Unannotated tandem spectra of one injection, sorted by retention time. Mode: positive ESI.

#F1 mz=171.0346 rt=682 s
55.0551, 4
55.9349, 2
60.9868, 5
65.0389, 3
71.9300, 9
72.0451, 5
72.9379, 5
78.9977, 12
92.0497, 3
93.0579, 13
97.0082, 100
120.0240, 15
125.9612, 6
148.0186, 10
148.9771, 5

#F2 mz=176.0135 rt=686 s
60.9869, 5
65.0391, 3
78.9978, 12
97.0082, 100
125.0028, 33
149.0234, 3

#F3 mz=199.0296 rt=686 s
55.0551, 2
55.9352, 15
60.9872, 3
69.0706, 7
71.9301, 4
72.9379, 11
78.9977, 11
90.9483, 6
97.0082, 100
106.9923, 4
120.0238, 2
125.0028, 44
146.9616, 6
153.9564, 2

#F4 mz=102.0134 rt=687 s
55.0551, 36
56.0502, 4
57.0705, 4
58.0660, 100
59.0496, 4
60.0453, 49
61.0290, 4
61.0404, 24
72.0815, 25
74.0605, 21
74.0971, 95
84.0450, 4

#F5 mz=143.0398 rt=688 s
56.9656, 6
60.9873, 6
70.0659, 2
78.9977, 18
97.0082, 100
98.0606, 5
120.0240, 30

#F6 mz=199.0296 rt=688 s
55.0551, 2
55.9352, 6
60.9872, 4
69.0706, 7
72.9379, 5
78.9977, 16
97.0082, 100
106.9923, 5
120.0240, 3
125.0028, 54
146.9616, 3
176.0135, 3

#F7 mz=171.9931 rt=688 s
55.0551, 6
60.9872, 6
68.9529, 11
71.9300, 19
72.0452, 6
72.9379, 9
78.9977, 14
89.9400, 5
97.0082, 100
107.9511, 6
120.0239, 17
125.9614, 18
148.0189, 15
148.9772, 14

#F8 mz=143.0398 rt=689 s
56.9656, 16
60.9873, 5
70.0658, 4
78.9977, 15
79.0185, 4
88.0238, 7
97.0082, 100
98.0606, 6
120.0239, 24

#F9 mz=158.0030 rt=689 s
55.0547, 5
56.9656, 7
60.9870, 2
78.9979, 11
97.0082, 100
125.0029, 24

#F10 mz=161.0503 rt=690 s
60.9870, 6
72.0811, 3
78.9976, 15
91.0546, 3
97.0082, 62
120.0234, 3
138.0343, 100
139.0297, 9
161.0499, 7

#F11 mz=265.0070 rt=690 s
55.0547, 2
55.9349, 2
67.0546, 2
69.0702, 2
78.9978, 13
79.0546, 3
95.0860, 3
97.0082, 100
111.0237, 45
112.9884, 2
120.0240, 3
125.0029, 19
134.0393, 3
139.0183, 13
148.0188, 15
162.0345, 23
227.0226, 2

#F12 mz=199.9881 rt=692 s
55.0550, 3
55.9352, 15
60.9873, 2
69.0707, 10
71.9301, 3
72.9379, 9
78.9977, 12
90.9483, 4
97.0082, 100
106.9924, 5
120.0239, 3
125.0028, 58
125.9614, 2
146.9614, 6
148.0185, 3
153.9561, 3
176.0134, 4

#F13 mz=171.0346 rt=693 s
55.0551, 4
55.9348, 2
60.9872, 4
68.9528, 10
71.9300, 9
72.0451, 6
72.9379, 5
78.9977, 12
92.0500, 4
93.0580, 13
97.0082, 100
107.9505, 2
120.0240, 14
125.9613, 8
148.0186, 10
148.9773, 5

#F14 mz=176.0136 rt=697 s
60.9869, 4
65.0390, 3
78.9977, 13
97.0082, 100
120.0238, 5
125.0028, 36
148.0185, 3
149.0243, 3

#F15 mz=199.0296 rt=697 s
55.0551, 3
55.9352, 17
60.9872, 2
69.0706, 8
71.9300, 3
72.9378, 9
78.9977, 11
90.9482, 4
97.0081, 100
106.9925, 5
120.0238, 3
125.0028, 52
125.9613, 3
146.9614, 6
148.0187, 3
153.9565, 3

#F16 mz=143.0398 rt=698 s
56.9657, 5
60.9873, 8
70.0659, 3
78.9977, 20
88.0238, 2
97.0082, 100
98.0606, 4
120.0240, 34

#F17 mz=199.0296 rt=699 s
55.0551, 3
55.9352, 6
60.9873, 3
69.0707, 7
72.9379, 5
78.9977, 15
97.0082, 100
106.9924, 5
120.0241, 3
125.0028, 53
146.9617, 2
148.0187, 2
176.0136, 2

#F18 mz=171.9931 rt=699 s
55.0546, 4
60.9873, 5
67.0546, 3
68.9529, 11
71.9301, 16
72.0451, 6
72.9379, 7
78.9977, 14
89.9400, 4
97.0082, 100
107.9506, 4
120.0240, 13
125.9614, 15
148.0189, 11
148.9774, 10

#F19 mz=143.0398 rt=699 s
56.9656, 4
60.9873, 6
70.0659, 3
78.9977, 16
97.0082, 100
98.0606, 4
120.0239, 22

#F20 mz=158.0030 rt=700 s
55.0549, 2
56.9656, 8
60.9869, 4
78.9977, 14
97.0082, 100
125.0029, 25

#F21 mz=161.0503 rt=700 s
60.9870, 6
72.0811, 3
78.9976, 13
91.0547, 3
97.0082, 57
105.0700, 2
114.9707, 2
120.0238, 3
138.0343, 100
139.0298, 6
161.0502, 6

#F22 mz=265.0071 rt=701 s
67.0549, 2
78.9978, 15
79.0547, 2
91.0546, 3
97.0082, 100
111.0237, 38
120.0238, 3
125.0028, 18
130.0086, 2
134.0394, 7
139.0185, 7
146.9612, 2
148.0192, 13
162.0343, 23

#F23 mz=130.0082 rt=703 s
53.0027, 4
55.0551, 10
55.9352, 6
57.0707, 12
69.0707, 12
71.0495, 5
72.9379, 48
73.0651, 4
74.0967, 4
77.9989, 5
78.9972, 5
84.0446, 4
86.0065, 5
87.0047, 100
90.9483, 20
96.0099, 34
97.0082, 29
99.9482, 3
108.9588, 21
112.1000, 3
113.9641, 66
120.0238, 3

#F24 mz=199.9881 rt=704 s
55.0551, 3
55.9353, 14
60.9872, 2
69.0706, 7
71.9300, 3
72.9378, 9
78.9978, 14
90.9483, 4
97.0082, 100
106.9923, 4
120.0239, 4
125.0028, 44
125.9612, 3
146.9614, 4

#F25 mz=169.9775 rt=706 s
55.0550, 3
55.9353, 22
60.9869, 6
65.0394, 10
66.0470, 2
67.0547, 5
78.9978, 17
79.0546, 2
81.0701, 5
92.0502, 17
93.0580, 74
97.0083, 100
120.0241, 20
128.9510, 9
146.9618, 30
148.0187, 20
152.0627, 2

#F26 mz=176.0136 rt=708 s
60.9870, 5
78.9978, 10
97.0082, 100
120.0237, 6
125.0029, 39
148.0185, 2

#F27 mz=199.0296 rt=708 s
55.0546, 2
55.9352, 15
60.9873, 3
69.0706, 8
71.9301, 4
72.9378, 9
78.9977, 13
90.9482, 5
97.0081, 100
106.9925, 4
120.0238, 3
125.0028, 45
125.9612, 2
128.9508, 2
146.9614, 4
148.0187, 2
153.9558, 2

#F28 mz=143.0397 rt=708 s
56.9656, 7
60.9873, 7
70.0659, 3
78.9977, 18
88.0238, 2
97.0082, 100
98.0606, 5
120.0239, 31

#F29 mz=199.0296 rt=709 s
55.0551, 3
55.9352, 7
60.9872, 4
69.0706, 7
72.9379, 5
78.9977, 15
97.0082, 100
106.9924, 5
120.0241, 3
125.0028, 53
146.9616, 2
148.0186, 2
176.0134, 2

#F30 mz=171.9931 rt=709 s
55.0550, 5
60.9872, 5
67.0545, 3
68.9529, 11
71.9301, 15
72.0450, 6
72.9378, 8
78.9977, 11
89.9401, 4
90.9479, 3
97.0082, 100
107.9506, 4
120.0239, 17
125.9612, 15
148.0185, 10
148.9770, 10

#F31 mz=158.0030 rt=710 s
55.0547, 4
56.9652, 5
69.0704, 3
78.9976, 11
97.0082, 100
125.0028, 25

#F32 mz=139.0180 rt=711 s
55.0547, 3
56.9656, 100
65.0391, 2
67.0546, 3
69.0339, 3
80.9453, 3
83.0494, 2
91.0547, 3
91.8574, 3
92.0493, 3
93.0449, 11
93.0699, 2
95.0494, 3
98.9843, 2
116.9665, 14
121.0394, 7

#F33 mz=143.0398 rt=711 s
56.9656, 6
60.9873, 6
70.0659, 2
78.9977, 16
97.0082, 100
98.0606, 3
120.0240, 26

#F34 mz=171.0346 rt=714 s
55.0551, 4
55.9348, 2
60.9873, 5
65.0389, 2
69.0702, 2
71.9301, 9
72.0451, 5
72.9379, 5
78.9978, 14
89.9403, 3
92.0496, 3
93.0579, 13
97.0082, 100
107.9507, 2
120.0240, 13
125.0030, 2
125.9615, 7
148.0188, 10
148.9770, 4

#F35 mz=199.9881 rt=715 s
55.0552, 2
55.9353, 12
60.9873, 2
69.0706, 8
71.9300, 2
72.9379, 8
78.9977, 14
90.9484, 4
97.0082, 100
106.9925, 5
120.0242, 2
125.0029, 51
146.9615, 5
148.0190, 2
153.9560, 2
176.0137, 3

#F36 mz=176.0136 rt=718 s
60.9869, 4
65.0390, 4
78.9977, 15
97.0082, 100
120.0238, 4
125.0028, 36
149.0231, 3

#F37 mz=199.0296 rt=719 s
55.0551, 3
55.9353, 15
60.9873, 3
69.0707, 10
71.9301, 3
72.9379, 11
78.9978, 15
90.9483, 5
97.0082, 100
106.9925, 5
120.0241, 3
125.0029, 58
125.9611, 3
128.9511, 2
146.9616, 7
148.0186, 3
153.9561, 4
176.0138, 3

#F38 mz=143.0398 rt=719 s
56.9656, 5
60.9873, 7
70.0659, 3
78.9977, 19
97.0081, 100
98.0606, 6
120.0239, 32

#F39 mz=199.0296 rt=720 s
55.0551, 2
55.9352, 6
60.9872, 3
69.0706, 6
72.9378, 5
78.9977, 15
97.0082, 100
106.9924, 4
120.0239, 3
125.0029, 45
146.9614, 2
148.0187, 2

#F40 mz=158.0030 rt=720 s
55.0548, 3
56.9652, 6
60.9870, 4
78.9977, 15
97.0082, 100
120.0238, 2
125.0028, 28

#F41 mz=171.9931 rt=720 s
55.0547, 4
60.9869, 4
71.9301, 16
72.0452, 6
72.9379, 6
78.9978, 14
89.9401, 5
90.9478, 3
97.0082, 100
107.9510, 5
120.0240, 16
125.9613, 12
148.0186, 11
148.9772, 11

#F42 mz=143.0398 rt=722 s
56.9656, 6
60.9873, 5
78.9977, 15
97.0082, 100
98.0607, 3
120.0239, 26

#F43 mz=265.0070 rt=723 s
55.9350, 2
78.9978, 14
79.0544, 3
91.0548, 6
93.0704, 2
95.0856, 2
97.0082, 100
106.9923, 2
111.0237, 34
120.0238, 6
125.0030, 16
130.0082, 3
134.0390, 3
139.0183, 8
146.9611, 2
148.0182, 13
162.0341, 20
227.0225, 2

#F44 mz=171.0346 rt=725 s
55.0551, 5
60.9873, 5
68.9528, 5
69.0702, 2
71.9300, 8
72.0450, 5
72.9380, 4
78.9977, 13
92.0497, 3
93.0579, 14
97.0081, 100
120.0239, 15
125.9613, 6
148.0187, 8
148.9772, 4

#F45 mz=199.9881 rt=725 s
55.0551, 3
55.9352, 15
60.9872, 3
69.0706, 10
71.9300, 3
72.9378, 10
78.9977, 18
90.9484, 4
97.0081, 100
106.9925, 6
120.0238, 2
125.0028, 61
125.9612, 2
146.9613, 7
148.0187, 2
153.9562, 3
158.0032, 2
176.0133, 4

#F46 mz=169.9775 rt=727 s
55.9353, 10
60.9870, 4
65.0394, 9
67.0546, 5
69.0704, 4
78.9978, 15
81.0704, 2
92.0501, 17
93.0580, 59
97.0082, 100
120.0241, 17
128.9512, 5
146.9613, 9
148.0186, 13

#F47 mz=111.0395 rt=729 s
53.0028, 3
53.0392, 2
55.0184, 3
55.0551, 24
55.9352, 14
56.9653, 5
67.0421, 3
67.0545, 2
69.0707, 36
72.9378, 72
73.9380, 2
87.0046, 100
89.9401, 2
90.9482, 30
91.0545, 3
93.0701, 4
96.0099, 29
99.9482, 2
108.9586, 26

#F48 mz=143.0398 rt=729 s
56.9656, 6
60.9873, 5
70.0659, 2
78.9977, 16
97.0082, 100
98.0607, 4
120.0240, 25

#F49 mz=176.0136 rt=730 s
60.9869, 4
65.0389, 6
78.9978, 12
91.0546, 2
97.0082, 100
120.0238, 2
125.0029, 39
149.0238, 4

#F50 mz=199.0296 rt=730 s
55.0547, 3
55.9353, 14
60.9873, 3
69.0707, 9
71.9301, 3
72.9379, 10
78.9978, 13
90.9484, 5
97.0082, 100
106.9925, 5
120.0241, 3
125.0029, 51
125.9615, 3
128.9510, 2
146.9615, 7
148.0187, 3
153.9562, 3
176.0140, 2

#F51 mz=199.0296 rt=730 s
55.0551, 3
55.9353, 6
60.9873, 4
69.0707, 6
72.9379, 5
78.9978, 15
97.0082, 100
106.9924, 4
120.0241, 3
125.0029, 39

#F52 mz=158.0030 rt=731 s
56.9656, 7
60.9870, 2
78.9977, 12
97.0081, 100
125.0028, 28

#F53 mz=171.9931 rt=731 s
55.0551, 5
60.9869, 4
68.9528, 5
69.0703, 3
71.9300, 18
72.0451, 5
72.9378, 9
78.9977, 16
89.0711, 3
89.9405, 6
90.9479, 4
97.0082, 100
107.9510, 5
120.0241, 14
125.9614, 13
148.0188, 11
148.9772, 12

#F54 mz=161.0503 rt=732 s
60.9869, 6
72.0812, 3
78.9977, 11
97.0082, 51
115.0546, 2
120.0238, 5
138.0343, 100
139.0295, 6
161.0504, 7

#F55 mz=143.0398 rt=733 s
56.9656, 10
60.9873, 6
70.0659, 2
78.9977, 14
97.0082, 100
98.0606, 4
120.0239, 22

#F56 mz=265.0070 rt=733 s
55.0547, 3
67.0546, 3
78.9977, 14
81.0703, 2
91.0546, 3
93.0702, 2
95.0858, 4
97.0082, 100
111.0236, 36
120.0238, 7
125.0025, 17
134.0396, 6
139.0184, 11
146.9611, 2
148.0186, 14
162.0338, 24
225.0431, 2
227.0225, 3

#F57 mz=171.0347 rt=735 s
55.0551, 5
60.9872, 5
68.9523, 2
71.9300, 9
72.0452, 4
72.9379, 5
78.9978, 12
90.9479, 2
92.0496, 3
93.0580, 12
97.0082, 100
120.0239, 16
125.9613, 7
148.0186, 9
148.9771, 4

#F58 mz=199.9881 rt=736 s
55.0547, 3
55.9353, 16
60.9873, 3
69.0707, 8
71.9300, 4
72.9379, 11
78.9977, 17
90.9483, 4
97.0082, 100
106.9923, 5
120.0238, 2
125.0029, 48
146.9614, 5
153.9558, 3
176.0137, 3

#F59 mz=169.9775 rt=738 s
55.0547, 4
55.9352, 11
60.9870, 4
65.0393, 8
66.9520, 4
67.0545, 4
67.9525, 12
78.9977, 13
81.0702, 4
91.0543, 4
92.0499, 13
93.0579, 58
97.0082, 100
120.0240, 12
146.9613, 5
148.0188, 9

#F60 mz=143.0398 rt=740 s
56.9656, 5
60.9872, 8
70.0658, 3
78.9977, 20
88.0237, 2
97.0082, 100
98.0605, 5
120.0239, 29

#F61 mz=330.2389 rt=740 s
55.0551, 38
57.0578, 3
57.0704, 2
72.0815, 100
73.0845, 2
97.0078, 6
111.0236, 8
134.0398, 13
171.1498, 2

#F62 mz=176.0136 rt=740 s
65.0391, 3
78.9977, 13
97.0082, 100
120.0236, 3
125.0028, 33
149.0235, 5

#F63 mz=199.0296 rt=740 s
55.9352, 15
60.9873, 2
69.0706, 6
71.9300, 4
72.9379, 10
78.9977, 14
90.9483, 4
97.0082, 100
106.9923, 4
120.0239, 3
125.0028, 46
146.9615, 5

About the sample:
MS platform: Thermo-Fisher Q-Orbitrap MS/MS
Study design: Non-targeted UHPLC-Q-Exactive screening of pyrrolizidine alkaloids in Chinese medicinal plants. Runs are plant extracts.
Preparation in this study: UHPLC-Q-Exactive Orbitrap MS/MS of Chinese medicine extracts.
Project: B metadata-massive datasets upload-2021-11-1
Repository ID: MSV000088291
